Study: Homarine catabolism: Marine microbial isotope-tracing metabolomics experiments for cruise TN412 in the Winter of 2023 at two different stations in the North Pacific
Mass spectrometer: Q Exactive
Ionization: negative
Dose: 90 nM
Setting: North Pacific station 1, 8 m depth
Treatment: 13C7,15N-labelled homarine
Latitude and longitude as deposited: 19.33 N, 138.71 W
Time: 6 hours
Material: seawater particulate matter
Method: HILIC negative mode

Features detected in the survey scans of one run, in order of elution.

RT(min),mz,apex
11.59,195.051,5.9e4
11.59,212.018,5.2e4
11.59,238.889,3.5e4
11.61,283.265,1.7e5
11.61,211.280,4.1e4
11.61,212.874,3.2e4
11.62,83.024,1.9e5
11.62,109.040,1.5e5
11.62,141.000,1.0e5
11.62,91.029,9.8e4
11.62,61.036,6.7e4
11.62,167.057,6.5e4
11.62,171.006,5.7e4
11.62,92.024,5.7e4
11.62,318.096,5.3e4
11.62,235.121,5.0e4
11.62,168.049,4.4e4
11.62,146.024,4.3e4
11.62,86.024,4.1e4
11.62,262.908,3.9e4
11.62,140.965,3.6e4
11.64,88.039,8.7e4
11.65,214.080,1.7e5
11.67,95.975,2.1e5
11.67,65.013,7.9e4
11.67,150.937,6.9e4
11.67,216.921,3.7e4
11.67,123.998,2.7e4
11.69,210.931,2.3e5
11.69,88.987,1.6e5
11.69,154.061,7.7e4
11.69,156.954,7.5e4
11.69,209.934,6.3e4
11.69,364.889,5.3e4
11.70,174.954,2.5e5
11.70,286.912,2.4e5
11.70,310.902,1.4e5
11.70,155.946,1.4e5
11.70,406.903,9.4e4
11.70,288.909,9.1e4
11.70,170.996,8.0e4
11.70,235.953,7.0e4
11.70,174.961,6.9e4
11.70,233.924,6.9e4
11.70,228.915,5.1e4
11.70,234.921,4.6e4
11.70,195.939,4.4e4
11.72,165.040,1.5e5
11.72,292.892,1.3e5
11.72,126.002,6.7e4
11.72,234.932,5.8e4
11.72,297.973,5.3e4
11.72,176.929,4.6e4
11.72,287.912,4.5e4
11.72,283.629,4.1e4
11.72,143.034,3.5e4
11.72,134.960,2.8e4
11.73,134.972,1.3e5
11.73,96.984,7.4e4
11.73,163.999,4.7e4
11.75,77.968,8.1e4
11.75,78.966,6.9e4
11.75,212.018,4.9e4
11.75,313.931,4.9e4
11.76,194.906,2.1e5
11.76,301.998,5.2e4
11.76,125.003,5.0e4
11.78,79.956,1.1e5
11.78,275.030,4.6e4
11.78,168.024,4.3e4
11.78,212.134,3.8e4
11.78,193.014,3.6e4
11.79,127.025,5.4e4
11.79,187.061,3.6e4
11.79,272.019,2.7e4
11.81,141.001,9.3e4
11.81,341.109,3.9e4
11.83,61.027,6.0e4
11.86,180.958,2.6e4
11.87,61.017,6.8e4
11.87,138.032,3.0e4
11.89,117.091,1.2e5
11.91,61.002,1.3e5
11.91,262.907,3.5e4
11.92,212.132,5.6e4
11.92,159.066,3.1e4
11.95,143.070,2.9e4
11.97,191.056,4.0e4
11.98,211.280,3.8e4
11.98,140.965,3.5e4
11.98,116.079,3.4e4
12.00,325.031,5.8e4
12.00,112.998,3.4e4
12.00,124.000,2.8e4
12.00,115.920,2.6e4
12.02,107.035,1.4e5
12.02,65.013,1.1e5
12.02,132.056,1.1e5
12.02,145.050,6.3e4
12.02,128.034,5.2e4
12.02,329.047,4.8e4
12.03,195.051,9.5e4
12.03,151.075,5.1e4
12.03,127.050,3.9e4
12.05,276.102,2.2e5
12.05,535.152,9.3e4
12.05,167.043,7.4e4
12.05,311.036,7.0e4
12.05,275.099,6.6e4
12.05,146.058,4.8e4
12.05,284.268,4.5e4
12.06,557.134,9.0e4
12.06,74.023,4.9e4
12.06,345.012,4.3e4
12.06,157.050,4.0e4
12.06,150.078,3.8e4
12.08,72.992,4.6e4
12.08,93.008,4.5e4
12.09,226.054,1.7e5
12.09,249.970,9.9e4
12.09,331.115,5.7e4
12.11,78.918,2.4e5
12.11,96.959,1.1e5
12.11,146.965,8.6e4
12.11,80.011,6.8e4
12.11,199.170,4.0e4
12.11,226.931,3.3e4
12.13,61.027,6.7e4
12.13,256.236,5.9e4
12.13,135.970,4.6e4
12.13,123.901,4.0e4
12.13,157.011,3.9e4
12.16,83.024,1.3e5
12.16,385.073,4.8e4
12.16,95.024,3.6e4
12.17,61.115,1.8e5
12.17,131.045,7.8e4
12.17,156.954,5.6e4
12.19,219.051,9.3e4
12.19,173.045,9.2e4
12.19,377.086,7.9e4
12.20,80.916,2.2e5
12.20,363.091,1.4e5
12.22,404.105,6.6e4
12.22,339.904,3.3e4
12.23,134.894,2.5e5
12.23,136.891,6.5e4
12.25,61.027,6.6e4
12.25,96.984,4.6e4
12.27,166.957,8.4e4
12.27,180.958,4.4e4
12.27,151.039,4.4e4
12.27,138.941,4.2e4
12.27,143.070,3.6e4
12.27,93.017,3.0e4
12.27,238.889,2.9e4
12.28,155.946,2.7e4
12.30,204.913,7.6e4
12.30,168.049,3.9e4
12.30,74.990,3.8e4
12.30,86.024,3.5e4
12.30,165.040,2.6e4
12.31,222.915,1.1e5
12.31,116.959,3.9e4
12.31,78.958,3.2e4
12.33,74.993,6.3e4
12.33,72.992,3.6e4
12.34,82.029,3.8e4
12.34,212.874,3.2e4
12.36,206.046,5.2e4
12.36,150.937,3.4e4
12.36,184.938,3.3e4
12.36,211.280,2.8e4
12.36,133.032,1.9e4
12.37,346.056,1.2e5
12.37,262.908,6.7e4
12.37,144.975,4.5e4
12.37,172.916,3.6e4
12.37,368.038,2.9e4
12.39,156.942,1.7e5
12.39,141.000,1.0e5
12.39,140.965,4.1e4
12.39,82.040,4.0e4
12.39,328.879,3.1e4
12.42,188.939,1.3e5
12.42,244.906,5.0e4
12.42,182.931,3.3e4
12.44,122.967,1.4e5
12.44,68.013,5.3e4
12.44,146.024,5.1e4
12.44,155.946,4.6e4
12.44,121.051,3.8e4
12.45,83.024,1.5e5
12.45,120.056,6.4e4
12.47,107.035,1.9e5
12.47,109.040,1.6e5
12.47,132.056,1.5e5
12.47,91.029,1.3e5
12.47,105.045,7.4e4
12.47,92.024,5.4e4
12.47,118.040,4.3e4
12.47,148.051,4.0e4
12.47,143.070,3.9e4
12.47,123.055,3.9e4
12.47,171.067,3.7e4
12.48,118.926,2.4e4
12.50,328.925,5.6e4
12.50,234.932,3.6e4
12.50,82.960,3.3e4
12.50,157.086,2.1e4
12.51,162.959,1.9e5
12.51,228.932,1.1e5
12.51,272.019,3.0e4
12.51,392.864,2.5e4
12.53,210.932,2.0e4
12.55,74.024,8.0e4
12.55,175.061,2.7e4
12.56,145.050,8.0e4
12.56,188.056,7.3e4
12.56,135.970,4.4e4
12.56,114.933,4.4e4
12.58,61.036,6.8e4
12.58,239.140,3.1e4
12.59,214.048,6.7e4
12.59,107.035,6.6e4
12.59,61.004,4.8e4
12.59,293.176,2.3e4
12.61,273.992,7.9e4
12.61,212.132,5.0e4
12.62,223.994,3.7e4
12.64,241.996,6.9e4
12.64,353.027,4.2e4
12.67,184.001,7.6e4
12.69,169.024,6.5e4
12.69,149.049,3.3e4
12.69,145.123,3.1e4
12.69,112.998,2.7e4
12.70,129.038,8.3e4
12.70,359.045,7.3e4
12.70,316.078,5.3e4
12.70,226.929,3.2e4
12.72,151.056,1.9e5
12.72,174.041,1.0e5
12.72,331.046,5.8e4
12.72,170.996,5.1e4
12.72,123.901,5.0e4
12.72,165.040,3.2e4
12.73,107.065,1.7e5
12.73,61.115,1.6e5
12.73,134.048,1.6e5
12.73,321.095,1.3e5
12.73,320.098,9.9e4
12.73,129.031,7.9e4
12.73,150.052,7.5e4
12.73,245.971,5.9e4
12.73,169.030,5.8e4
12.73,320.011,3.8e4
12.73,506.098,3.8e4
12.73,61.010,3.8e4
12.73,93.017,3.2e4
12.73,212.874,3.1e4
12.73,132.048,2.9e4
12.75,337.063,2.0e5
12.75,150.058,2.0e5
12.75,133.051,1.7e5
12.75,149.055,1.1e5
12.75,61.027,9.3e4
12.75,343.077,6.6e4
12.75,357.134,5.8e4
12.76,106.068,1.6e5
12.76,231.023,7.9e4
12.76,103.052,7.8e4
12.76,342.080,4.5e4
12.76,353.038,4.1e4
12.76,331.056,3.8e4
12.76,106.062,3.1e4
12.78,173.044,1.0e5
12.78,194.996,9.4e4
12.78,181.014,6.8e4
12.78,131.082,6.0e4
12.78,174.088,5.5e4
12.79,124.005,2.8e4
12.81,202.003,1.1e5
12.82,208.020,1.5e5
12.82,131.034,1.2e5
12.82,193.071,4.1e4
12.84,123.960,2.4e4
12.85,317.055,2.3e5
12.85,173.957,3.2e4
12.87,154.947,1.1e5
12.87,160.061,5.8e4
12.90,182.931,2.6e4
12.92,177.040,3.6e4
12.92,114.019,3.5e4
12.93,172.957,2.4e5
12.93,187.024,4.0e4
12.93,82.040,3.8e4
12.95,133.032,5.5e4
12.95,172.916,3.4e4
12.96,187.987,4.1e4
12.98,154.011,2.4e5
12.98,88.039,1.4e5
12.98,83.024,1.3e5
12.98,161.045,1.1e5
12.98,194.004,1.0e5
12.98,137.040,5.6e4
12.98,259.977,5.5e4
12.98,184.937,3.4e4
12.98,312.012,3.3e4
12.98,93.000,2.6e4
12.99,133.026,8.8e4
12.99,136.043,5.2e4
12.99,159.029,5.1e4
12.99,112.998,3.3e4
13.01,167.057,4.0e4
13.03,103.998,1.8e5
13.03,284.268,2.7e4
13.04,341.109,5.5e4
13.04,61.005,5.5e4
13.08,61.027,7.8e4
13.08,61.036,6.1e4
13.08,114.935,2.4e4
13.11,78.958,3.8e4
13.11,328.879,3.7e4
13.11,314.886,2.4e4
13.14,146.024,4.5e4
13.14,191.056,4.0e4
13.15,100.985,1.7e5
13.15,146.965,1.5e5
13.15,141.001,1.2e5
13.15,139.975,4.4e4
13.15,157.011,4.3e4
13.15,310.878,3.0e4
13.15,123.962,2.7e4
13.17,106.040,2.2e5
13.17,168.049,3.2e4
13.17,135.970,2.7e4
13.17,124.007,2.1e4
13.19,83.024,1.3e5
13.19,212.132,5.5e4
13.19,235.121,5.3e4
13.19,172.916,2.8e4
13.20,210.059,1.0e5
13.20,283.638,6.0e4
13.20,294.904,5.2e4
13.20,284.268,3.8e4
13.20,182.931,3.6e4
13.22,167.057,4.2e4
13.22,123.901,3.6e4
13.25,96.969,2.0e5
13.26,171.006,5.4e4
13.26,328.879,4.9e4
13.26,178.934,4.6e4
13.26,116.079,2.8e4
13.28,109.040,1.4e5
13.28,107.035,1.0e5
13.28,92.024,5.5e4
13.28,212.017,5.3e4
13.28,132.056,5.3e4
13.28,194.939,4.5e4
13.28,95.024,3.7e4
13.28,72.992,3.4e4
13.28,226.928,2.8e4
13.29,61.002,1.6e5
13.29,92.049,1.1e5
13.29,61.017,7.6e4
13.29,78.918,4.4e4
13.29,606.076,4.2e4
13.29,228.070,3.6e4
13.29,211.280,3.5e4
13.31,112.998,4.9e4
13.31,136.891,2.1e4
13.33,88.987,1.1e5
13.34,214.080,1.7e5
13.34,129.018,5.6e4
13.34,344.854,3.0e4
13.40,328.925,5.4e4
13.40,323.029,5.1e4
13.40,144.975,5.0e4
13.42,148.112,5.8e4
13.42,116.959,4.1e4
13.42,256.891,4.0e4
13.44,170.996,4.3e4
13.44,123.901,3.9e4
13.44,312.011,3.6e4
13.44,284.268,3.5e4
13.47,61.027,6.0e4
13.47,154.959,3.0e4
13.48,80.974,3.1e4
13.48,82.960,2.8e4
13.48,118.941,2.6e4
13.50,61.003,9.8e4
13.50,86.024,2.6e4
13.50,123.964,2.3e4
13.51,276.989,4.4e4
13.51,212.874,3.2e4
13.53,134.017,5.6e4
13.53,199.170,4.4e4
13.53,235.121,4.3e4
13.54,154.995,1.1e5
